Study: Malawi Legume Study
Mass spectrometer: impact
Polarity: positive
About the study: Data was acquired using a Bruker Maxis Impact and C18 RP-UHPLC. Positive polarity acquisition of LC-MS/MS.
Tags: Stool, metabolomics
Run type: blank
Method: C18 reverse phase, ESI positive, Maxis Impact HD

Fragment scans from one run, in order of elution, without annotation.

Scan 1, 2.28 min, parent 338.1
338.1  100, 330.9  21, 329.9  22, 325.9  27, 312.9  24, 294.8  25, 281.1  25, 255.1  21, 236.0  23, 203.0  25, 195.1  25, 159.9  22, 149.0  29, 78.4  24

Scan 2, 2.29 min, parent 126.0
126.0  5, 109.0  6, 103.0  22, 85.0  100

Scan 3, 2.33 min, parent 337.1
337.2  5, 337.1  100, 337.1  11, 337.0  5, 336.8  4, 328.9  5, 310.9  5, 305.1  6, 272.4  6, 270.0  6, 222.0  5, 203.0  5, 173.0  4, 120.0  4

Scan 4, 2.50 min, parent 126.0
126.1  10, 126.0  13, 116.0  8, 103.0  11, 85.0  100, 84.9  9, 84.7  7, 84.0  8, 80.0  7

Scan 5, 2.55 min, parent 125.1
125.1  6, 121.0  6, 112.5  9, 103.0  7, 102.0  10, 85.0  100

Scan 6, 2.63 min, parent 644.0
644.3  8, 644.0  100, 641.0  8, 572.1  10, 555.5  8, 553.3  9, 528.5  10, 509.2  8, 487.0  8, 464.9  10, 418.9  9, 387.6  7, 382.8  8, 284.9  8

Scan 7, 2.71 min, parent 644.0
644.0  100, 566.5  10, 543.9  13, 543.6  13, 519.8  13, 505.9  13, 489.6  10, 486.0  9, 481.5  12, 449.4  10, 419.2  11, 405.7  9, 358.0  12, 296.0  13

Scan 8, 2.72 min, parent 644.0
644.0  100, 589.1  8, 574.5  10, 572.7  14, 572.5  12, 570.8  8, 516.9  11, 459.2  7, 452.3  13, 448.3  9, 400.6  8, 380.2  12, 195.0  9, 113.1  9

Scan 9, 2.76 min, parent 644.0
644.0  100, 556.8  8, 499.9  8, 486.8  7, 475.0  9, 471.4  8, 465.3  10, 458.7  7, 412.8  8, 406.1  7, 372.4  7, 328.0  7, 311.0  7, 150.1  7

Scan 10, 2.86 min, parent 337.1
337.2  7, 337.1  100, 337.1  10, 319.1  13, 298.0  7, 267.5  6, 267.1  6, 247.1  9, 238.9  9, 234.9  8, 217.0  5, 197.1  7, 175.0  6, 99.0  6

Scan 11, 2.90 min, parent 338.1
338.1  100, 315.2  18, 301.3  19, 294.9  13, 287.4  12, 287.0  13, 283.6  14, 281.2  12, 251.6  12, 224.9  16, 208.0  13, 207.0  12, 200.1  15, 120.1  21

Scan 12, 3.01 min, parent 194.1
194.1  100, 175.0  7, 173.8  5, 173.0  6, 171.0  7, 157.0  12, 135.0  15, 131.0  5

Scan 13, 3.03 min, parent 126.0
126.1  12, 103.0  20, 93.0  7, 91.0  6, 86.6  4, 86.0  5, 85.0  100

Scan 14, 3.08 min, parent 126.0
126.1  8, 121.0  13, 115.1  6, 103.1  5, 103.0  8, 103.0  11, 85.0  100

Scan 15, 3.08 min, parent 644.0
644.0  100, 635.3  11, 584.9  8, 566.6  8, 559.5  9, 534.0  9, 522.8  8, 499.8  8, 486.9  10, 452.9  8, 437.0  9, 427.7  8, 410.9  8, 247.1  9

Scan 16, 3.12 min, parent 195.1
195.1  57, 195.1  100, 181.0  45, 173.0  36, 173.0  28, 171.0  61, 170.2  37, 166.5  58, 155.0  27, 141.1  33, 135.1  90, 129.0  30

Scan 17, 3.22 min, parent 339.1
339.1  19, 337.4  7, 337.1  100, 326.8  6, 323.5  7, 314.2  7, 311.1  7, 300.6  7, 265.0  6, 235.2  8, 231.0  8, 201.0  7, 197.1  8, 195.0  7

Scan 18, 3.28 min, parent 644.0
644.0  100, 626.7  9, 603.4  11, 556.9  10, 549.3  10, 528.4  8, 472.8  10, 470.0  9, 456.0  9, 450.0  9, 345.1  10, 333.5  9, 203.1  10, 140.1  8

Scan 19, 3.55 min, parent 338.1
338.1  100, 331.2  40, 324.1  54, 317.1  31, 303.1  36, 292.9  33, 273.4  29, 254.9  47, 209.4  41, 196.9  30, 189.9  34, 159.0  34, 129.0  33, 121.5  37

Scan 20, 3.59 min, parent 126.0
126.1  5, 126.1  7, 121.0  8, 113.0  6, 110.5  10, 86.0  6, 85.0  100

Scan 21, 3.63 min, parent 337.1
337.2  11, 337.1  100, 332.2  8, 314.9  9, 307.4  9, 294.9  8, 294.0  16, 233.9  13, 228.1  10, 201.0  9, 170.9  7, 168.9  8, 167.0  8, 83.9  10

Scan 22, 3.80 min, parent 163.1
160.1  8, 151.5  7, 148.6  100, 140.1  14, 140.0  7, 139.7  9, 139.6  16, 139.5  6, 137.0  14, 131.5  8, 119.0  7, 114.5  10, 106.5  20, 97.5  6

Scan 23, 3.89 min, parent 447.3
447.3  100, 433.5  16, 391.3  11, 382.3  13, 377.0  9, 359.9  13, 316.6  11, 287.8  12, 285.1  9, 256.6  11, 136.0  15, 134.0  12, 128.1  9, 86.1  9

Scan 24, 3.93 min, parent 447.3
447.3  100, 438.9  8, 407.1  7, 406.1  7, 402.9  7, 398.0  9, 377.7  9, 368.3  8, 356.9  7, 345.2  7, 297.9  9, 201.0  11, 159.0  7, 143.5  9

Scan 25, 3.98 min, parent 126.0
122.5  11, 103.0  12, 99.5  8, 98.1  7, 97.0  8, 86.6  7, 86.3  4, 85.0  100

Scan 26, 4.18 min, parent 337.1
337.2  7, 337.1  100, 337.1  7, 331.2  10, 317.3  8, 314.0  7, 304.5  7, 296.0  8, 275.2  7, 211.1  7, 208.1  11, 200.0  8, 193.9  8, 163.0  6

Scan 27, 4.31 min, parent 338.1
338.1  100, 331.2  82, 329.1  51, 314.9  60, 305.9  65, 305.5  69, 304.2  53, 285.0  58, 281.1  49, 277.2  78, 268.9  56, 232.5  58, 210.0  47, 200.5  53

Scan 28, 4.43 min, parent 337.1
337.1  100, 337.0  8, 331.2  16, 312.9  9, 305.2  9, 303.2  8, 300.1  11, 291.4  10, 283.0  9, 264.1  8, 262.9  11, 237.0  9, 221.0  8, 116.0  8

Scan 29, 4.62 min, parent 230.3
230.3  100, 223.5  15, 217.1  9, 206.5  9, 202.1  13, 197.1  15, 196.8  12, 184.1  12, 173.0  9, 171.0  11, 101.1  9, 98.0  8, 85.1  14, 85.0  12

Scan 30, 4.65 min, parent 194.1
194.1  100, 194.1  10, 182.5  10, 171.0  10, 171.0  8, 164.5  10, 163.0  7, 162.1  8, 157.0  8, 151.5  10, 135.0  54, 116.0  8, 99.0  10, 89.1  10

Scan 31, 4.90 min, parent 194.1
194.1  100, 189.0  6, 181.5  10, 180.6  7, 179.5  11, 171.1  7, 171.0  9, 170.6  10, 167.7  6, 165.1  6, 137.1  5, 135.0  18, 129.0  7, 91.1  7

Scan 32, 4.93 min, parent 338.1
338.1  100, 315.9  38, 306.9  30, 297.0  35, 295.2  29, 285.1  33, 284.9  32, 269.6  30, 260.5  33, 236.1  39, 209.0  30, 132.0  34, 100.0  37, 92.4  30

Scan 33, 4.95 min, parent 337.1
337.1  100, 334.4  9, 331.2  17, 326.1  10, 312.5  8, 302.0  8, 294.9  8, 293.9  8, 261.5  7, 251.0  11, 249.0  7, 218.9  7, 195.0  7, 194.1  10

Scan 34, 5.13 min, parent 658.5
658.5  28, 615.0  13, 518.8  14, 487.4  13, 466.7  13, 291.2  27, 268.6  13, 236.0  12, 233.2  55, 176.1  24, 175.1  93, 135.1  14, 117.1  100, 115.1  19

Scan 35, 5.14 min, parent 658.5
658.5  21, 612.0  7, 582.0  8, 536.9  6, 469.9  6, 233.2  59, 222.9  6, 209.1  13, 189.0  8, 175.1  88, 159.1  6, 155.0  7, 117.1  100, 104.1  7

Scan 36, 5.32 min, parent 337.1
337.2  11, 337.1  100, 335.2  11, 319.0  8, 317.1  8, 297.9  10, 296.1  7, 280.9  10, 275.0  8, 273.7  8, 272.0  8, 268.1  8, 229.5  9, 218.9  8

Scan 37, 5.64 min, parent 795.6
795.5  100, 795.5  7, 772.1  5, 751.1  5, 728.9  6, 639.0  5, 544.3  6, 484.2  4, 398.1  5, 361.9  6, 358.0  5, 320.9  4, 188.0  8, 177.0  6

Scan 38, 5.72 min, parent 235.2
235.2  100, 219.9  8, 212.5  8, 198.9  6, 192.0  9, 179.1  8, 179.0  9, 169.9  11, 158.1  8, 153.0  8, 151.0  8, 144.0  7, 136.1  8, 111.4  8

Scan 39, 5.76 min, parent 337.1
337.1  100, 335.2  15, 327.9  8, 313.6  12, 303.0  10, 300.9  11, 295.2  8, 291.0  7, 264.1  8, 257.6  7, 255.0  8, 226.9  7, 172.1  7, 100.0  9

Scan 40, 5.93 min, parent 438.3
438.3  100, 438.2  12, 431.6  13, 424.0  11, 399.2  11, 362.4  14, 327.9  10, 326.1  9, 302.1  7, 288.9  10, 283.2  10, 217.1  10, 168.9  11, 128.1  7

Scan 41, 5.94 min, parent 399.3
399.3  71, 399.2  8, 373.3  7, 306.5  8, 305.0  7, 299.2  100, 254.9  7, 225.1  11, 199.1  69, 150.1  10, 148.7  8, 143.0  8, 125.1  7, 101.1  25

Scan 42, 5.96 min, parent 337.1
337.1  100, 337.1  9, 316.4  7, 309.9  7, 304.5  6, 279.5  7, 277.2  7, 253.7  6, 248.0  7, 209.0  6, 171.0  6, 144.0  11, 124.0  6, 88.6  7

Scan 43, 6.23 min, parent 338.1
338.3  31, 338.2  31, 338.1  100, 338.1  48, 331.2  45, 311.2  34, 292.0  33, 276.7  38, 262.6  52, 193.9  50, 162.1  41, 152.9  41, 147.1  45, 77.2  43

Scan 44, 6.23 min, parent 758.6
758.6  25, 713.9  5, 685.0  5, 658.0  7, 574.7  6, 572.4  6, 543.1  7, 347.6  7, 272.0  6, 261.0  6, 184.1  100, 176.0  5, 171.2  5, 125.0  11

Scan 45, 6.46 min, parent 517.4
517.4  100, 517.3  22, 499.7  9, 495.6  9, 480.1  10, 463.6  9, 454.3  12, 397.9  10, 388.8  11, 165.0  11, 147.1  9, 119.3  12, 95.1  11, 82.9  17

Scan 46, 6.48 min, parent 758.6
758.6  49, 758.5  13, 717.0  6, 688.6  7, 571.9  9, 477.2  7, 424.8  6, 310.9  7, 281.0  7, 185.1  11, 184.1  100, 165.0  8, 138.1  7, 125.0  11

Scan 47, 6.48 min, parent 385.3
385.4  8, 385.3  100, 369.3  6, 347.0  7, 344.1  7, 338.9  6, 327.3  7, 308.1  6, 261.9  10, 253.1  7, 171.1  8, 148.1  5, 125.0  5, 93.1  6

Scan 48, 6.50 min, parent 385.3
385.3  100, 385.2  8, 353.0  6, 340.0  11, 331.0  8, 330.3  7, 302.0  8, 272.3  7, 264.2  5, 254.9  8, 213.2  8, 172.9  7, 137.1  7, 136.0  11

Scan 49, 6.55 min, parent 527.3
527.4  8, 525.4  9, 524.0  10, 508.3  13, 494.3  8, 421.3  12, 342.3  18, 341.3  100, 260.0  9, 244.1  8, 183.1  10, 169.0  10, 119.0  8, 88.0  7

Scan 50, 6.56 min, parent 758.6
758.6  29, 758.4  6, 682.9  5, 674.3  6, 636.3  5, 569.2  5, 524.3  6, 519.2  5, 445.9  5, 341.9  7, 226.1  5, 198.9  7, 194.9  5, 184.1  100

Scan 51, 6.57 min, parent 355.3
355.3  100, 355.2  14, 350.4  9, 344.9  10, 341.0  9, 339.6  10, 332.3  7, 331.3  12, 311.2  8, 308.0  11, 307.2  10, 184.1  7, 131.1  8, 99.1  8

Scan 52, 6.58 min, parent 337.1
337.1  100, 337.0  6, 315.1  8, 314.3  6, 250.9  13, 203.2  6, 194.0  9, 186.9  6, 176.0  10, 170.1  7, 167.1  7, 164.1  14, 150.1  6, 140.0  10

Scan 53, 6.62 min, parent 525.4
525.6  9, 525.4  100, 508.3  12, 343.3  8, 342.3  24, 341.3  56, 340.6  7, 339.3  21, 244.2  14, 186.1  8, 155.2  7, 155.0  9, 137.1  7, 106.1  25

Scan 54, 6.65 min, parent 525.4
525.6  10, 525.4  100, 508.3  18, 431.6  9, 343.3  8, 342.3  10, 341.3  39, 339.3  14, 301.1  10, 271.2  9, 215.1  19, 203.1  8, 155.0  14, 106.1  21

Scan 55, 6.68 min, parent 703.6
703.6  14, 703.2  6, 677.0  5, 644.0  16, 634.9  11, 564.5  11, 499.0  7, 447.1  5, 415.2  5, 408.3  6, 367.0  5, 186.0  7, 184.1  100, 164.0  5

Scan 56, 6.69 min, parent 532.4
532.4  100, 441.0  15, 398.9  15, 377.0  16, 347.0  15, 317.1  17, 302.1  24, 262.9  17, 243.1  19, 234.1  15, 212.1  21, 195.1  15, 130.1  19, 85.1  23

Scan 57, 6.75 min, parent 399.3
399.3  100, 395.9  10, 380.3  6, 379.0  9, 378.2  6, 373.8  6, 371.1  6, 338.2  6, 337.2  9, 301.3  5, 285.0  6, 262.9  5, 241.0  6, 216.9  7

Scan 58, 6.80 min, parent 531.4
531.4  100, 531.3  13, 529.3  10, 527.1  8, 503.0  7, 497.2  7, 402.2  8, 372.9  7, 326.9  7, 315.3  7, 206.5  8, 135.1  7, 108.1  9, 100.0  9

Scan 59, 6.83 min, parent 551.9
551.9  58, 543.9  47, 525.2  53, 485.5  64, 471.4  66, 447.3  49, 370.9  100, 341.0  57, 339.2  57, 331.2  66, 288.5  49, 267.9  51, 171.0  64, 117.1  49

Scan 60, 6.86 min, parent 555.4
555.4  100, 553.8  14, 543.9  14, 515.0  15, 514.3  13, 469.7  11, 445.3  13, 428.3  10, 369.3  10, 273.2  11, 227.1  10, 215.9  13, 183.0  11, 100.0  14

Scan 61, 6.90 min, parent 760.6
760.6  9, 758.6  31, 745.3  3, 703.2  4, 596.6  4, 379.2  4, 367.1  3, 362.2  4, 264.3  5, 186.5  3, 185.1  10, 184.1  100, 184.0  4, 125.0  5

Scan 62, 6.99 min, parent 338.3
338.3  100, 338.1  49, 305.1  15, 273.3  15, 234.4  19, 184.2  16, 170.1  15, 129.0  22, 128.1  15, 126.1  14, 109.1  19, 101.1  16, 85.1  16, 83.1  15

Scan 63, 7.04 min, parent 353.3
353.3  100, 331.3  19, 324.3  9, 313.3  14, 296.4  9, 264.3  10, 252.2  14, 227.1  10, 184.1  32, 149.1  12, 100.0  13, 83.1  12, 78.0  12, 77.0  10

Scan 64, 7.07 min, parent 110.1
110.1  7, 108.5  100, 107.0  9, 106.3  6, 106.0  22, 106.0  7, 100.5  8, 99.5  21, 99.0  9, 98.5  39, 97.0  56, 96.0  15, 88.0  7, 87.0  9

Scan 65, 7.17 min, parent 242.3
242.3  100, 242.2  8, 226.2  7, 217.6  10, 214.0  5, 85.1  13, 85.1  5, 83.1  6

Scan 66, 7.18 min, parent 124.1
124.4  4, 124.1  100, 124.0  6, 124.0  4, 123.9  5, 107.1  4, 103.0  5, 85.0  6

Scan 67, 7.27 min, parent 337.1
337.2  7, 337.1  100, 337.0  8, 335.1  6, 317.0  5, 282.0  6, 278.9  5, 266.1  5, 251.0  10, 223.0  5, 214.9  5, 189.0  5, 168.9  6, 85.1  7

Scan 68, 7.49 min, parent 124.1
124.5  4, 124.1  100, 124.1  5, 124.0  4, 123.1  12

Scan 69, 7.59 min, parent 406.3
406.3  100, 370.7  6, 360.3  19, 354.2  6, 331.2  7, 313.2  7, 281.1  6, 273.0  8, 201.0  6, 185.1  10, 184.1  21, 157.1  6, 127.1  6, 97.1  8

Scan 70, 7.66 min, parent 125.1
125.1  100, 83.1  22

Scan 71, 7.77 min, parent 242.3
242.3  100, 242.1  6, 187.2  5, 115.0  11, 100.1  4

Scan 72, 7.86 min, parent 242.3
242.3  100, 242.2  7, 242.1  11, 235.1  8, 225.7  6, 222.9  8, 122.1  7, 85.1  10

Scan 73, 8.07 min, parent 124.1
124.1  100, 117.0  3, 112.0  4

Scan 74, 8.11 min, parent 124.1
124.1  100, 124.0  4, 117.0  2, 108.0  3, 107.1  2, 96.0  2

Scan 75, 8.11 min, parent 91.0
91.0  65, 89.0  100, 88.0  75

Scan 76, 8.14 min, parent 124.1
124.1  100, 124.0  7, 124.0  6, 117.0  3, 116.0  3, 98.9  5, 84.0  3, 83.1  3

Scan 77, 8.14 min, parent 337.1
337.1  100, 337.0  7, 335.2  9, 319.2  8, 310.9  7, 308.9  7, 269.8  6, 262.1  8, 249.9  7, 234.1  6, 203.1  7, 201.0  10, 181.1  12, 162.9  9

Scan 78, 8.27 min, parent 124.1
124.1  100, 102.9  2

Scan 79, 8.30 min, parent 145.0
145.0  26, 136.0  7, 132.0  15, 125.9  6, 124.0  16, 123.0  9, 122.0  100, 121.9  8, 119.0  6, 104.0  6

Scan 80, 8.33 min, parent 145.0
145.1  6, 145.0  39, 132.0  14, 131.9  5, 127.0  6, 124.0  14, 123.0  5, 122.0  100, 118.0  8, 87.9  7, 85.0  12

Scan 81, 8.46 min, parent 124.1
124.1  100, 124.0  1, 124.0  2, 116.0  1, 83.1  2

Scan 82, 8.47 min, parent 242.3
242.6  5, 242.4  4, 242.3  100, 242.1  6, 210.9  5, 199.1  7, 184.9  12, 159.1  5, 99.1  8

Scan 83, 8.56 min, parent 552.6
552.9  7, 552.8  6, 552.6  13, 551.0  4, 550.6  100, 382.7  5, 298.4  8, 296.3  6, 296.3  6, 251.1  8, 184.9  5, 182.9  5, 117.1  4, 80.9  7

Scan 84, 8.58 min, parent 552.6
552.6  18, 550.6  100, 538.7  5, 429.8  7, 382.7  4, 312.8  4, 299.3  5, 298.4  13, 284.8  13, 236.0  4, 216.9  5, 184.9  6, 108.0  4, 87.0  4

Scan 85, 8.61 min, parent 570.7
571.1  100, 570.7  54, 568.6  21, 521.6  10, 482.8  11, 437.8  10, 429.8  11, 346.8  11, 336.9  12, 312.3  13, 300.3  12, 227.0  11, 201.0  17, 91.0  15

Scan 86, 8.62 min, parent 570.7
571.1  88, 571.0  10, 570.7  100, 570.4  12, 570.3  7, 568.6  19, 568.5  6, 389.3  6, 368.8  7, 307.2  7, 300.3  11, 208.1  10, 174.8  6, 117.1  12

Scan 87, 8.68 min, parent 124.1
124.1  100, 124.0  1, 124.0  1, 117.0  1, 107.1  1, 83.1  1, 82.6  1

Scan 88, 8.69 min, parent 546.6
546.5  66, 546.4  58, 484.7  49, 465.2  45, 379.9  40, 367.0  42, 352.8  75, 349.3  58, 345.9  45, 298.3  100, 286.8  43, 162.9  40, 140.1  43, 80.9  51

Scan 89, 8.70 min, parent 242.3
242.3  100, 240.0  5, 193.9  6, 184.9  11, 184.9  6, 167.1  7, 88.0  6

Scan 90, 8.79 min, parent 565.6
565.6  65, 563.4  21, 352.8  8, 327.3  17, 311.3  22, 310.3  80, 309.3  9, 299.3  17, 283.3  16, 282.3  100, 281.3  21, 226.9  29, 190.9  9, 184.9  13

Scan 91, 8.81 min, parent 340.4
340.4  100, 338.3  10, 338.1  10, 322.1  7, 298.3  7, 203.0  6, 124.1  11, 111.0  8, 98.1  12, 85.1  11, 80.9  14
